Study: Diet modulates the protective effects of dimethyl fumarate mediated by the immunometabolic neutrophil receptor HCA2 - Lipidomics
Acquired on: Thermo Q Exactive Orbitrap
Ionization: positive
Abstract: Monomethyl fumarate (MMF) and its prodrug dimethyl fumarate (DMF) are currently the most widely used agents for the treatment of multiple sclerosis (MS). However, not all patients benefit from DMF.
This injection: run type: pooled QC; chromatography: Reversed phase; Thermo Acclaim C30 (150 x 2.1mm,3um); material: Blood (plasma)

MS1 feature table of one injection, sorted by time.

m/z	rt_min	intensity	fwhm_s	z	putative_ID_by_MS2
1616.158	8.97	8.6e7	13	1
830.564	8.97	3.0e7	13	1
820.579	8.97	1.6e7	17	-	C47H82NO8P [M+H]+
1567.143	9.02	1.9e8	27	-
1540.127	9.02	1.9e8	17	1
758.569	9.07	8.0e9	20	1	PC 34:2, C42H80NO8P [M+H]+
2273.686	9.07	2.5e7	10	1
1907.399	9.07	1.7e7	10	-
1906.903	9.07	1.6e7	20	1
1516.130	9.13	1.9e9	17	1
1543.589	9.13	8.2e7	13	1
758.511	9.13	3.7e7	20	1
1538.109	9.13	3.1e7	20	1
758.661	9.13	2.2e7	17	1
1558.098	9.13	1.8e7	13	1
2295.671	9.13	1.6e7	13	1
1917.388	9.13	1.3e7	17	2
1538.609	9.13	1.3e7	17	2
1922.875	9.13	1.3e7	17	-
1542.144	9.19	6.5e8	17	1
780.550	9.19	1.1e8	24	1	C42H80NO8P [M+Na]+
790.571	9.19	2.1e7	17	1	PC O-38:7, C46H80NO7P [M+H]+
1569.602	9.19	1.7e7	17	1
784.583	9.24	3.1e9	17	1
1568.159	9.24	2.1e8	17	1
1564.125	9.24	4.1e7	17	1
1564.628	9.24	1.9e7	24	2
1498.082	9.24	1.8e7	10	1
1551.619	9.24	1.5e7	20	2
740.522	9.30	3.3e7	13	1	C41H75NO8P+
1590.141	9.30	2.0e7	17	-
1524.098	9.30	1.9e7	13	1
599.502	9.30	1.4e7	13	1
806.565	9.36	8.7e7	24	1
820.583	9.36	4.6e7	17	1	C47H82NO8P [M+H]+
766.537	9.36	3.5e7	14	1	C43H77NO8P+
577.518	9.36	1.7e7	10	1
625.518	9.36	1.4e7	14	1	C41H69O4+
775.594	9.47	4.5e7	14	1
720.554	9.47	1.5e7	14	1	C39H79NO8P+
753.613	9.53	1.9e9	18	1
1506.217	9.53	1.0e8	11	1
1511.173	9.53	4.4e7	14	1
830.565	9.53	2.5e7	28	1
716.522	9.53	1.6e7	14	1	C39H75NO8P+
808.584	9.58	1.8e9	15	1
1561.189	9.58	1.6e8	15	1
1592.160	9.58	1.5e8	18	1
1537.189	9.58	1.4e8	15	1
752.607	9.58	1.2e8	18	-
1616.159	9.58	7.0e7	15	1
792.589	9.58	6.0e7	21	1	PC O-38:6, C46H82NO7P [M+H]+
1640.166	9.58	3.6e7	15	1
1695.138	9.58	3.1e7	15	1
1536.181	9.58	1.3e7	15	-
627.534	9.65	3.4e8	15	1
904.589	9.65	1.5e8	15	1
746.569	9.65	9.8e7	17	1
1569.163	9.65	7.8e7	18	1
887.563	9.65	5.4e7	15	1
818.603	9.65	4.2e7	17	1
1671.138	9.65	3.2e7	15	1
1774.118	9.65	2.2e7	15	1
1791.145	9.65	1.9e7	15	1
909.545	9.65	1.3e7	17	1
1587.205	9.65	1.3e7	15	1
834.599	9.71	3.8e8	18	1	C48H84NO8P [M+H]+
766.574	9.71	1.3e8	18	1	C44H81NO7P+
748.527	9.71	1.8e7	14	1
742.538	9.71	1.4e7	14	1	C41H77NO8P+
692.558	9.77	1.4e7	18	1	PC O-30:0, C38H78NO7P [M+H]+
796.585	9.82	2.1e8	17	1	C45H83NO8P+
856.582	9.82	1.4e7	27	1
807.637	9.88	6.3e7	17	1
603.535	9.88	4.3e7	14	1
822.599	9.88	1.9e7	17	1	C47H85NO8P+
818.566	9.88	1.7e7	17	1	C45H82NNaO8P+
880.591	9.88	1.5e7	14	1
663.454	10.00	5.9e8	13	1
1342.928	10.00	2.1e8	13	1
607.391	10.00	1.0e8	13	1
680.480	10.00	8.6e7	13	1
685.435	10.00	7.1e7	13	1
551.328	10.00	3.1e7	13	1
495.266	10.00	1.6e7	13	1
718.575	10.05	1.4e7	34	1	PC O-32:1, C40H80NO7P [M+H]+
768.591	10.10	3.7e8	17	1	C44H83NO7P+
742.575	10.10	5.1e7	12	1	C42H80NO7P [M+H]+
790.572	10.10	4.0e7	12	1
794.568	10.10	3.6e7	17	1
772.586	10.16	3.4e8	17	1	C43H82NO8P [M+H]+
794.605	10.16	2.8e8	17	1	C46H84NO7P [M+H]+
798.599	10.16	3.6e7	24	1	C45H85NO8P+
816.587	10.16	2.6e7	13	1
806.567	10.21	8.3e7	14	-	C44H82NNaO8P+
832.582	10.21	2.9e7	45	1	C46H84NO8P [M+Na]+
724.528	10.21	2.1e7	14	1
1556.165	10.21	1.8e7	14	1
1578.183	10.21	1.6e7	18	1
784.585	10.28	8.9e8	18	1
834.600	10.33	2.0e9	19	1	C48H84NO8P [M+H]+
856.581	10.33	8.6e7	15	1
1668.192	10.33	7.6e7	11	1
1618.176	10.33	4.6e7	15	1
860.615	10.33	3.4e7	15	1
1644.193	10.33	2.7e7	15	1
731.606	10.40	1.1e8	15	1	C41H84N2O6P+
744.590	10.40	9.3e7	15	1
1568.161	10.40	4.7e7	22	1
756.551	10.40	2.6e7	15	1
820.620	10.40	1.4e7	19	1
629.550	10.40	1.3e7	15	1
734.569	10.46	6.8e8	19	1
1594.176	10.46	7.5e7	16	1
771.608	10.46	1.7e7	16	-
627.535	10.46	1.7e7	19	1
1616.159	10.46	1.3e7	22	1
1494.146	10.53	5.8e7	15	1
760.585	10.59	5.6e9	18	1	PC 34:1, C42H82NO8P [M+H]+
1520.162	10.59	7.0e8	14	1
2302.723	10.59	3.8e7	14	1
2301.721	10.59	1.2e7	14	-
1546.176	10.65	1.6e8	17	1
782.565	10.65	8.5e7	22	1	C42H82NNaO8P+
1542.142	10.65	4.5e7	18	1
760.643	10.65	2.5e7	18	1
788.606	10.70	1.5e8	16	-
2328.735	10.70	1.5e7	14	1
1570.177	10.76	2.3e8	15	1
684.203	10.76	1.8e7	13	-
1592.157	10.76	1.5e7	16	1
685.203	10.76	1.3e7	13	1
836.614	10.82	1.0e8	21	1
1646.206	10.82	1.6e7	18	1
810.499	10.82	1.4e7	18	-
810.601	10.87	6.1e9	18	1	PC 38:4, C46H84NO8P [M+H]+
1620.193	10.87	6.2e8	15	1
832.580	10.95	1.0e8	18	1	C46H84NO8P [M+Na]+
1642.174	10.95	4.6e7	11	1
1618.175	11.00	1.6e7	25	1
1596.191	11.05	2.1e8	13	1
629.550	11.05	3.7e7	13	1
814.615	11.05	3.4e7	31	-
809.653	11.05	1.5e7	13	-
906.608	11.05	1.3e7	13	1
2392.769	11.05	1.3e7	26	1
786.525	11.11	4.1e7	22	1
786.541	11.11	3.3e7	22	1
1546.178	11.11	2.2e7	25	1
1675.169	11.11	1.8e7	13	1
786.504	11.11	1.6e7	19	1
786.601	11.17	7.5e9	22	1	PC 36:2, C44H84NO8P [M+H]+
1572.194	11.17	1.1e9	19	1
2357.788	11.17	2.2e7	12	1
2358.286	11.17	1.4e7	12	2
2379.767	11.21	1.6e7	19	2
768.555	11.32	6.4e7	17	1
1594.175	11.32	5.3e7	26	1
1554.146	11.32	4.0e7	13	1
627.534	11.32	2.3e7	17	1
1594.675	11.32	1.5e7	15	1
798.599	11.36	1.5e7	20	1
808.582	11.43	1.3e8	36	1
876.570	11.49	1.9e7	20	1
848.616	11.49	1.5e7	17	1	C49H86NO8P [M+H]+
796.621	11.60	5.5e7	17	1
824.614	11.60	1.6e7	21	1	C47H87NO8P+
858.597	11.65	6.9e7	23	1
744.554	11.65	4.6e7	13	1
822.636	11.65	3.1e7	17	1	PC O-40:5, C48H88NO7P [M+H]+
862.631	11.65	2.4e7	17	1	C50H88NO8P [M+H]+
603.535	11.65	1.9e7	13	1
836.616	11.71	1.0e9	17	1
774.601	11.71	1.1e8	20	1
1622.208	11.71	1.6e7	20	1
1598.210	11.71	1.4e7	17	1
744.590	11.71	1.4e7	20	1
812.617	11.77	1.2e9	17	1	C46H87NO8P+
1648.224	11.77	5.4e7	14	1
1624.225	11.77	4.1e7	14	1
820.621	11.77	2.5e7	20	1	PC O-40:6, C48H86NO7P [M+H]+
1670.207	11.77	1.9e7	20	1
1646.206	11.77	1.9e7	23	1
834.598	11.83	8.6e7	29	1
776.560	11.83	2.2e7	14	1
794.607	11.89	2.5e7	19	1	C46H84NO7P [M+H]+
720.591	11.94	6.6e7	19	1	PC O-32:0, C40H82NO7P [M+H]+
746.607	11.98	1.5e8	22	1
824.616	12.03	6.5e7	15	1	C47H86NO8P [M+H]+
768.589	12.03	2.2e7	23	1
778.576	12.24	1.5e7	13	1	C45H81NO7P+
665.513	12.27	1.6e7	11	1
822.598	12.38	3.0e7	16	1	C45H86NNaO8P+
818.603	12.38	1.5e7	16	1
800.617	12.42	2.1e8	19	1	C45H86NO8P [M+H]+
838.631	12.42	1.6e8	16	1
796.623	12.42	1.0e8	19	1
1482.905	12.42	5.1e7	16	1
752.560	12.42	2.6e7	13	1
1499.932	12.42	2.5e7	16	1
860.613	12.42	2.2e7	19	1
1504.886	12.42	1.9e7	16	1
812.617	12.49	6.3e8	16	1	C46H87NO8P+
834.598	12.49	9.2e7	19	1	C46H86NNaO8P+
758.222	12.54	7.4e7	13	1
605.475	12.54	1.7e7	19	1	C35H66O6 [M+Na]+
600.520	12.54	1.5e7	16	1	TG 32:0, C35H66O6 [M+NH4]+
785.654	12.65	4.6e7	19	1	C45H90N2O6P+
784.584	12.70	3.6e7	13	1	C42H84NNaO8P+
1456.889	12.70	3.1e7	17	1
1473.916	12.70	1.3e7	17	1
1478.871	12.70	1.3e7	13	1
762.602	12.74	2.6e8	17	1	C42H85NO8P+
772.622	12.74	4.2e7	17	1	C44H87NO7P+
759.638	12.74	3.3e7	13	1	C43H87N2O6P [M+H]+
814.626	12.81	9.9e7	36	-	PC 38:2, C46H88NO8P [M+H]+
1550.208	12.81	1.7e7	17	1
816.636	12.81	1.4e7	17	1
788.617	12.87	3.2e9	21	1	C44H86NO8P [M+H]+
1576.225	12.87	2.5e8	18	1
1602.228	12.87	1.4e7	14	1
811.667	12.93	2.3e8	17	1	C47H92N2O6P+
1598.206	12.93	7.2e7	21	1
1598.709	12.93	1.9e7	18	1
1204.402	12.93	1.3e7	21	2
810.597	12.98	1.5e8	33	1	C44H86NNaO8P+
833.649	13.04	2.3e7	20	1	C47H91N2O6P [M+Na]+
878.586	13.09	2.3e7	19	1
814.632	13.25	1.7e8	19	1	PC 38:2, C46H88NO8P [M+H]+
838.631	13.25	3.9e7	19	1
785.655	13.30	4.5e7	19	1
836.614	13.30	3.9e7	19	1
807.636	13.30	1.3e7	15	1	C45H89N2NaO6P+
610.540	13.35	5.0e7	15	1
1198.092	13.35	1.3e7	12	1
799.671	13.83	3.0e7	15	1	C46H92N2O6P+
1470.908	13.87	1.4e7	15	1
802.633	14.22	2.5e7	19	1	C45H89NO8P+
832.241	14.29	2.9e7	13	1
548.503	14.44	3.3e8	13	1
475.414	14.44	7.1e7	13	1
553.458	14.44	5.6e7	13	1
419.351	14.44	3.1e7	13	1	C27H47O3+
1078.973	14.44	1.5e7	11	1
617.511	14.55	2.4e7	15	1
799.668	14.55	2.2e7	21	1	C46H92N2O6P+
633.505	14.64	1.1e8	12	1	C37H70NaO6+
643.526	14.64	2.5e7	16	1
774.636	14.64	1.4e7	22	1	C44H89NO7P+
628.551	14.68	9.8e7	12	1	TG 34:0, C37H70O6 [M+NH4]+
1244.022	14.68	4.6e7	12	1
835.664	14.79	2.2e8	20	1	C47H93N2NaO6P+
1648.340	14.79	5.3e7	13	1
824.650	14.79	3.8e7	16	1
1626.359	14.79	3.0e7	10	1
903.652	14.79	1.7e7	22	1
813.684	14.84	1.1e9	16	1	SM 42:2;O2, C47H93N2O6P [M+H]+
1484.918	14.84	3.3e7	16	1
1501.945	14.84	1.6e7	16	1
772.274	14.96	2.0e7	13	1
790.632	15.01	5.0e7	18	1	PC 36:0, C44H88NO8P [M+H]+
816.647	15.01	5.0e7	27	1	PC 38:1, C46H90NO8P [M+H]+
787.670	15.06	2.2e8	18	1
809.651	15.11	6.5e7	15	1
800.652	15.16	1.6e7	17	1	C46H90NO7P [M+H]+
832.663	15.21	4.2e7	13	1
792.671	15.21	1.8e7	13	1
806.649	15.40	2.6e7	13	1
815.697	15.55	1.6e7	18	1
647.460	15.61	2.6e7	9	1
801.685	16.03	1.1e8	15	1
823.666	16.03	3.2e7	14	1
846.293	16.11	3.8e7	9	1
820.662	16.21	1.6e7	11	1
656.581	16.34	4.6e8	11	1	TG 36:0, C39H74O6 [M+NH4]+
1300.083	16.34	2.3e8	11	1
661.535	16.34	2.2e8	14	1	C39H74NaO6+
439.376	16.34	1.1e8	8	1
1295.128	16.34	3.1e7	8	1
677.509	16.34	1.7e7	14	1
467.408	16.36	1.6e7	11	1	C29H55O4+
670.610	16.50	2.9e7	10	1
630.618	16.50	2.1e7	10	1	C42H81NO3 [M+H-H2O]+
815.701	16.76	2.5e8	13	1	C47H96N2O6P+
837.681	16.76	7.6e7	13	1
834.679	16.92	2.3e7	11	1
920.312	16.97	4.4e7	8	1
658.612	17.39	1.3e7	10	1
1356.147	17.59	2.5e8	12	1
467.408	17.59	2.0e8	12	1	C29H55O4+
705.541	17.59	1.6e7	15	1
684.612	17.63	6.8e8	12	1	TG 38:0, C41H78O6 [M+NH4]+
689.567	17.63	2.3e8	15	1	C41H78NaO6+
439.377	17.63	6.3e7	12	1	C27H52O5 [M+H-H2O]+
1351.191	17.63	5.8e7	10	1
710.627	17.67	1.0e8	10	1	TG 40:1, C43H80O6 [M+NH4]+
1382.161	17.67	4.7e7	10	1
994.328	17.67	3.1e7	10	1
493.424	17.67	2.0e7	10	1	C31H57O4+
495.440	17.67	1.9e7	10	1
521.455	17.67	1.6e7	10	1	C33H62O5 [M+H-H2O]+
715.583	17.72	4.3e7	12	1	C43H80O6 [M+Na]+
736.645	17.82	6.4e7	9	1
741.599	17.82	5.9e7	9	1
519.440	17.82	1.7e7	9	1
672.627	17.96	3.8e7	11	1
632.634	17.96	2.3e7	11	1	Cer 42:1;O2, C42H83NO3 [M+H-H2O]+
817.610	18.40	4.6e7	10	1
812.655	18.40	2.8e7	10	1
795.629	18.40	2.3e7	10	1
971.709	18.55	1.4e7	10	1
966.753	18.59	2.2e7	12	1	C63H96O6 [M+NH4]+
467.408	18.65	9.2e7	14	1
712.643	18.69	7.5e8	11	1
738.658	18.69	5.2e8	11	1
495.439	18.69	2.0e8	11	1
717.598	18.69	1.7e8	17	1	C43H82O6 [M+Na]+
521.455	18.69	1.6e8	11	1	C33H62O5 [M+H-H2O]+
1412.208	18.69	1.3e8	11	1
1438.223	18.69	1.1e8	11	1
743.613	18.69	1.1e8	14	1
439.377	18.69	5.8e7	11	1
1407.253	18.69	5.6e7	11	1
1433.268	18.69	4.3e7	11	1
1464.239	18.69	3.0e7	14	1
840.705	18.69	1.3e7	14	1
764.674	18.83	9.6e7	11	1
769.629	18.83	5.2e7	13	1
942.753	18.87	6.1e7	13	1	C61H96O6 [M+NH4]+
992.768	18.87	5.5e7	10	1	C65H98O6 [M+NH4]+
947.708	18.87	2.9e7	13	1
997.723	18.87	2.5e7	13	1
790.690	18.87	2.4e7	13	1
795.645	18.87	1.3e7	13	1	C49H88O6 [M+Na]+
816.707	19.00	1.1e8	10	1
821.661	19.00	6.7e7	10	1
968.769	19.16	1.6e8	10	1
918.754	19.16	1.1e8	21	1
973.724	19.16	6.8e7	13	1	C63H98O6 [M+Na]+
923.709	19.25	4.7e7	18	1
892.738	19.25	2.3e7	42	1	TG 54:8, C57H94O6 [M+NH4]+
873.693	19.25	1.8e7	14	1
894.753	19.39	2.8e8	21	1
899.708	19.39	7.7e7	13	1
944.769	19.43	8.8e8	13	1
949.723	19.43	1.8e8	10	1
842.722	19.43	2.5e7	30	1	TG 50:5, C53H92O6 [M+NH4]+
816.706	19.43	1.9e7	13	1	TG 48:4, C51H90O6 [M+NH4]+
623.502	19.43	1.6e7	13	1
1876.458	19.43	1.6e7	10	1
1698.380	19.47	1.4e7	8	1
766.691	19.52	7.0e8	13	1	TG 44:1, C47H88O6 [M+NH4]+
771.645	19.52	1.1e8	13	1	C47H88O6 [M+Na]+
549.487	19.52	9.1e7	13	1	C35H66O5 [M+H-H2O]+
521.455	19.52	8.2e7	13	1	C33H62O5 [M+H-H2O]+
868.737	19.52	7.9e7	16	1
994.784	19.52	7.8e7	13	1	C65H104NO6+
1520.303	19.52	4.0e7	11	1
740.675	19.56	5.8e8	11	1
745.630	19.56	1.2e8	11	1
523.471	19.56	1.2e8	11	1
495.440	19.56	1.1e8	13	1
467.408	19.56	8.5e7	13	1	C29H55O4+
1494.287	19.56	7.7e7	11	1
1468.272	19.56	6.2e7	11	1
1489.332	19.56	4.2e7	11	1
1463.317	19.56	2.9e7	11	1
1515.348	19.56	1.9e7	11	1
493.424	19.56	1.4e7	13	1	C31H57O4+
1546.318	19.60	1.8e7	11	1
920.769	19.65	7.7e8	16	1
818.722	19.65	3.8e8	13	1
792.706	19.65	2.8e8	16	1
823.677	19.65	6.4e7	13	1
797.661	19.65	5.2e7	16	1	C49H90O6 [M+Na]+
519.440	19.65	2.8e7	13	1
575.502	19.65	2.2e7	16	1	C37H67O4+
970.784	19.69	3.5e8	14	1	TG 60:11, C63H100O6 [M+NH4]+
925.723	19.69	1.1e8	16	1
975.739	19.74	5.3e7	14	1
547.471	19.74	1.9e7	19	1
844.738	19.79	2.7e8	16	1	TG 50:4, C53H94O6 [M+NH4]+
875.709	19.79	7.9e7	27	1
849.693	19.79	5.1e7	14	1
573.487	19.79	2.5e7	16	1
896.770	19.88	1.9e9	14	1	TG 54:6, C57H98O6 [M+NH4]+
901.724	19.88	2.2e8	14	1
599.502	19.88	1.3e8	14	1
879.743	19.88	4.6e7	11	1
1780.457	19.88	4.6e7	14	1
1775.503	19.88	2.9e7	14	1
1754.441	19.88	1.4e7	22	1
1022.815	19.92	1.9e7	14	1	C67H108NO6+
946.784	19.97	1.1e9	14	1
870.754	19.97	4.9e8	27	1
996.799	19.97	4.8e7	27	1	TG 62:12, C65H102O6 [M+NH4]+
597.487	19.97	1.9e7	14	1	C37H66NaO4+
1830.472	19.97	1.8e7	14	1
1804.456	19.97	1.7e7	19	1
853.728	19.97	1.4e7	22	1
